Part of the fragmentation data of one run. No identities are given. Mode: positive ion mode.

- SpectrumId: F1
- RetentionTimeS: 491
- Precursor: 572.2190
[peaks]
147.118:11%
157.101:13%
174.129:13%
175.112:35%
193.123:13%
202.123:87%
203.122:17%
220.131:48%
230.118:19%
248.127:100%
249.132:20%
266.139:51%
288.119:28%
317.170:12%
348.144:11%
371.164:11%
400.245:54%
401.245:11%
460.265:59%
461.271:32%
512.369:47%
513.373:16%

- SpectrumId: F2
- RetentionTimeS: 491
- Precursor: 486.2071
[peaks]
137.061:9%
146.096:11%
149.097:9%
172.014:10%
176.113:13%
184.877:9%
207.189:9%
228.978:14%
244.098:8%
248.122:10%
262.105:75%
263.108:9%
323.248:9%
326.825:8%
330.133:9%
330.386:8%
361.189:9%
371.267:11%
374.164:9%
374.228:100%
375.232:31%
376.246:13%

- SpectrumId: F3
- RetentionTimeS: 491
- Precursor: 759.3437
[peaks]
133.989:19%
209.092:25%
226.955:27%
231.105:20%
259.091:26%
282.088:19%
320.253:20%
391.280:78%
392.270:34%
392.311:22%
423.198:19%
486.358:20%
487.338:26%
535.325:47%
536.328:24%
601.869:21%
607.359:22%
647.450:29%
648.453:30%
756.508:39%
757.439:20%
757.511:100%

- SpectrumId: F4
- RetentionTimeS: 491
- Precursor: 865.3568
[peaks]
116.053:100%
132.074:82%
154.101:63%
158.968:65%
226.968:67%
279.963:72%
315.233:70%
334.924:85%
357.146:68%
368.205:70%
382.179:73%
385.173:73%
414.256:73%
425.245:65%
443.482:70%
455.223:67%
460.876:73%
498.029:70%
660.122:70%
704.529:77%
796.540:77%
862.463:70%

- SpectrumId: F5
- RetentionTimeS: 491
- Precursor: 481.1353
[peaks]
107.072:71%
107.963:62%
121.100:74%
132.931:68%
134.095:62%
148.110:64%
158.102:63%
166.119:53%
172.113:54%
176.102:64%
222.111:100%
243.942:69%
299.356:51%
307.172:55%
327.282:53%
343.066:60%
347.218:49%
374.230:54%
409.252:51%
439.280:62%
479.192:55%
479.400:54%

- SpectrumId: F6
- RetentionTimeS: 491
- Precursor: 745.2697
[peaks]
166.147:44%
205.083:42%
227.155:42%
269.100:51%
277.156:42%
293.217:47%
295.164:56%
300.180:48%
335.209:41%
336.181:49%
379.222:61%
491.336:55%
518.271:46%
536.387:42%
581.133:43%
633.413:42%
685.456:100%
685.465:50%
686.448:55%
686.466:50%
686.482:49%
743.551:48%

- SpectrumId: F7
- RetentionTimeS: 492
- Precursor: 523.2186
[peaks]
105.067:43%
111.044:69%
124.050:67%
131.161:69%
136.114:75%
180.089:68%
181.078:55%
184.888:49%
187.135:72%
271.310:44%
283.257:60%
320.050:55%
322.172:47%
351.224:63%
376.868:48%
382.331:44%
409.192:64%
457.315:60%
479.305:49%
481.281:100%
481.321:45%
507.422:76%

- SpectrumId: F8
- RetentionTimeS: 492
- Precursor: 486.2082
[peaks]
142.941:3%
155.068:4%
167.219:4%
217.081:3%
226.953:5%
244.111:5%
246.104:4%
262.104:29%
262.147:4%
263.104:11%
280.283:4%
292.699:4%
297.263:4%
325.944:3%
325.980:3%
328.962:3%
348.239:4%
357.435:3%
374.230:100%
375.234:12%
376.228:8%
482.522:4%

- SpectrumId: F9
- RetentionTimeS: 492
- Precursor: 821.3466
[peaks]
158.965:69%
193.051:56%
194.995:73%
226.946:100%
239.973:65%
252.869:57%
279.012:61%
288.124:61%
321.989:63%
360.161:56%
363.944:55%
371.175:61%
406.073:56%
430.353:66%
481.871:68%
485.863:59%
486.363:56%
493.297:60%
633.398:55%
689.010:56%
738.517:55%
757.443:55%

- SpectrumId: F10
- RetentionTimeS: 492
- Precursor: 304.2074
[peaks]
151.858:26%
157.894:44%
163.108:10%
165.051:58%
212.236:100%
213.237:88%
221.031:39%
228.786:25%
246.120:42%
274.129:20%
275.152:30%
302.183:24%

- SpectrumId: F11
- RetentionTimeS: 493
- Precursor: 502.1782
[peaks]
118.068:70%
132.991:89%
140.142:62%
143.010:54%
148.030:56%
158.964:52%
176.068:81%
184.890:48%
195.061:57%
252.885:54%
258.121:60%
258.755:49%
310.305:57%
332.027:89%
341.192:59%
386.143:67%
454.311:68%
458.269:100%
470.280:78%
499.789:60%
500.386:89%
500.417:60%

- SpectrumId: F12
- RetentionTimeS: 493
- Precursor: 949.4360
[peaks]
133.073:11%
163.111:20%
217.107:11%
243.942:11%
264.932:11%
265.960:11%
297.324:12%
352.822:11%
374.231:14%
375.225:15%
376.895:15%
414.774:10%
442.950:10%
457.251:16%
486.353:100%
487.358:44%
488.345:10%
492.351:10%
527.884:11%
598.962:11%
712.300:11%
945.628:13%

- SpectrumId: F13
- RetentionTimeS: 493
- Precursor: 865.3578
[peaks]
151.974:59%
172.119:56%
173.114:45%
182.893:50%
194.115:49%
211.968:56%
217.075:53%
226.953:100%
242.927:44%
252.882:47%
265.960:45%
309.128:45%
356.074:49%
388.838:47%
391.933:50%
453.887:45%
463.314:50%
466.314:45%
486.377:44%
793.555:58%
861.581:49%
862.608:47%

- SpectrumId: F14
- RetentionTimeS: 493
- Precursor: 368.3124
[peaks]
106.942:81%
170.826:77%
184.885:79%
198.894:98%
199.824:44%
225.131:100%
268.974:83%
275.938:35%
282.286:67%
283.142:90%
285.219:67%
294.124:87%
324.314:58%
337.149:62%
337.189:81%
338.374:71%
339.969:25%
350.165:77%
352.351:38%
362.029:31%
366.431:60%

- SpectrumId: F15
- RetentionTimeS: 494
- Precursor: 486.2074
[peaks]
97.103:15%
129.996:14%
149.058:13%
197.065:12%
207.154:12%
219.118:13%
244.104:14%
245.147:14%
255.901:12%
257.150:11%
262.047:13%
262.098:30%
263.111:11%
275.839:11%
287.756:11%
374.137:13%
374.228:100%
375.227:35%
417.336:11%
477.024:13%
484.184:12%
484.351:12%

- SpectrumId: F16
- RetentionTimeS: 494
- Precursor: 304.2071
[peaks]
170.982:20%
174.802:29%
212.236:100%
213.236:26%
213.748:13%
264.152:13%
274.136:19%
290.161:24%

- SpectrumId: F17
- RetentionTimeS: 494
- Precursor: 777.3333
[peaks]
132.988:67%
158.958:68%
226.941:87%
269.042:62%
286.956:59%
306.206:62%
317.098:54%
336.820:60%
351.216:60%
355.061:71%
371.168:69%
389.847:56%
451.185:60%
458.145:54%
467.371:67%
473.882:56%
504.105:55%
514.788:56%
717.089:58%
727.095:55%
735.324:56%
775.550:100%

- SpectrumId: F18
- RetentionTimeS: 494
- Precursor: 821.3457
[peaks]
107.965:50%
161.010:56%
161.031:58%
174.019:49%
216.914:49%
226.954:62%
233.080:59%
243.933:58%
264.938:55%
285.152:50%
355.282:58%
371.157:100%
431.237:64%
437.321:56%
466.185:53%
467.853:64%
470.919:48%
487.351:61%
604.733:54%
720.974:50%
761.567:50%
819.578:65%

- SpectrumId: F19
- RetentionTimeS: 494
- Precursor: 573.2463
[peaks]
107.968:38%
109.077:33%
147.116:41%
150.815:35%
158.961:36%
173.080:34%
173.156:41%
175.155:34%
184.890:36%
202.120:33%
233.911:40%
247.100:100%
332.201:36%
371.168:46%
393.281:37%
462.308:34%
505.348:36%
505.460:39%
513.294:35%
515.379:43%
552.959:36%
570.478:48%

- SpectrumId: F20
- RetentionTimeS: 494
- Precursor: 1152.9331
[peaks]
95.089:31%
216.925:26%
218.992:31%
243.939:36%
249.148:27%
314.184:33%
320.869:29%
341.008:31%
356.390:29%
374.125:26%
397.246:29%
430.097:27%
480.770:27%
491.296:29%
496.165:28%
609.789:26%
612.865:29%
620.947:29%
629.687:30%
728.797:51%
838.418:29%
1151.279:100%

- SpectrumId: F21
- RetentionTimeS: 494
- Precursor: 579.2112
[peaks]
147.014:71%
158.961:100%
172.029:60%
216.835:54%
226.938:60%
247.875:63%
273.158:61%
326.318:57%
363.265:57%
372.161:57%
391.287:55%
393.191:59%
441.276:60%
468.269:90%
481.176:61%
487.316:54%
495.531:73%
521.293:82%
548.350:56%
576.383:66%
576.715:64%
577.376:96%

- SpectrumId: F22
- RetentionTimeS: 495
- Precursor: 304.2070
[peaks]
202.854:28%
212.237:100%
213.242:48%
217.800:11%
255.032:22%
302.259:31%

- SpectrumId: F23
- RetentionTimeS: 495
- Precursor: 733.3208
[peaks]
163.126:45%
165.087:47%
179.067:45%
226.953:68%
236.986:46%
237.108:51%
247.896:48%
253.072:53%
276.917:45%
279.114:51%
309.993:52%
319.298:46%
371.167:100%
412.883:45%
417.250:51%
523.376:46%
560.911:46%
582.798:48%
582.899:60%
593.678:48%
665.065:50%
731.437:49%

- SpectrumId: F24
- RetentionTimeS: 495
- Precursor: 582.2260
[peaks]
106.944:46%
158.966:45%
227.124:51%
243.120:53%
243.950:59%
265.846:71%
272.826:48%
278.138:57%
290.137:61%
310.826:49%
317.211:63%
355.076:62%
375.188:52%
375.751:56%
379.449:47%
466.257:63%
467.255:48%
505.558:63%
559.347:61%
579.338:46%
579.383:100%
580.381:79%

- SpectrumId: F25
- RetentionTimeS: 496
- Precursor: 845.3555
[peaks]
158.961:44%
163.073:48%
199.076:45%
226.960:45%
233.081:59%
259.094:52%
261.074:49%
301.180:44%
317.167:75%
327.188:53%
331.262:50%
445.084:55%
449.411:53%
543.323:49%
561.345:70%
618.351:44%
623.385:50%
673.466:48%
733.457:53%
777.569:100%
784.542:45%
843.011:47%

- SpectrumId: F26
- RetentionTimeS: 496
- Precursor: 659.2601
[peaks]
158.964:39%
196.138:24%
197.974:24%
207.105:25%
223.144:44%
224.151:23%
252.142:23%
254.883:22%
269.154:53%
274.137:35%
333.139:24%
334.123:27%
336.174:26%
354.205:22%
381.283:23%
443.317:39%
485.332:23%
487.310:25%
577.457:33%
599.437:100%
600.446:41%
657.463:45%

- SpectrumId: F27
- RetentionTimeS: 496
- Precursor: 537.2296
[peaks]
147.070:96%
158.966:98%
165.089:61%
171.023:70%
172.115:94%
175.063:61%
183.063:56%
200.959:83%
211.045:54%
237.108:56%
264.922:67%
291.176:63%
339.246:48%
371.167:50%
435.355:48%
471.213:59%
471.325:100%
475.122:63%
490.312:50%
496.307:54%
500.287:89%
534.333:74%

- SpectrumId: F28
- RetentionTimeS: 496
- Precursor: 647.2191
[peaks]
99.038:46%
104.979:59%
121.011:59%
122.996:55%
133.106:61%
139.005:98%
151.038:57%
172.109:61%
173.028:47%
184.887:82%
200.105:48%
209.115:56%
217.123:47%
234.111:59%
235.134:100%
243.935:47%
312.328:78%
360.323:48%
411.715:57%
429.301:50%
482.250:48%
589.383:57%

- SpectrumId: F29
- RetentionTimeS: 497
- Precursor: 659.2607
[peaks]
158.961:24%
223.145:92%
224.149:22%
251.138:27%
252.868:28%
265.139:23%
269.151:41%
273.115:21%
305.150:20%
332.194:17%
333.136:30%
335.136:21%
335.196:19%
353.201:33%
357.253:21%
381.274:25%
417.276:36%
465.328:18%
547.331:21%
577.449:23%
599.441:100%
600.438:30%

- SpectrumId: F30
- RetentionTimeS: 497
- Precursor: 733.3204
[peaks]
107.965:44%
158.963:52%
174.017:49%
181.052:59%
226.952:100%
243.945:56%
266.122:42%
268.129:49%
281.133:51%
312.335:62%
321.204:42%
349.201:40%
362.958:40%
421.249:49%
487.356:43%
492.329:47%
585.999:41%
636.895:41%
663.481:47%
676.473:44%
687.528:46%
731.473:45%

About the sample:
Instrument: maXis
Run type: standard
Method: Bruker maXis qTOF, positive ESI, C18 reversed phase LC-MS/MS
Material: natural product library compound MLS001158986
Project: NIH Natural Products Library
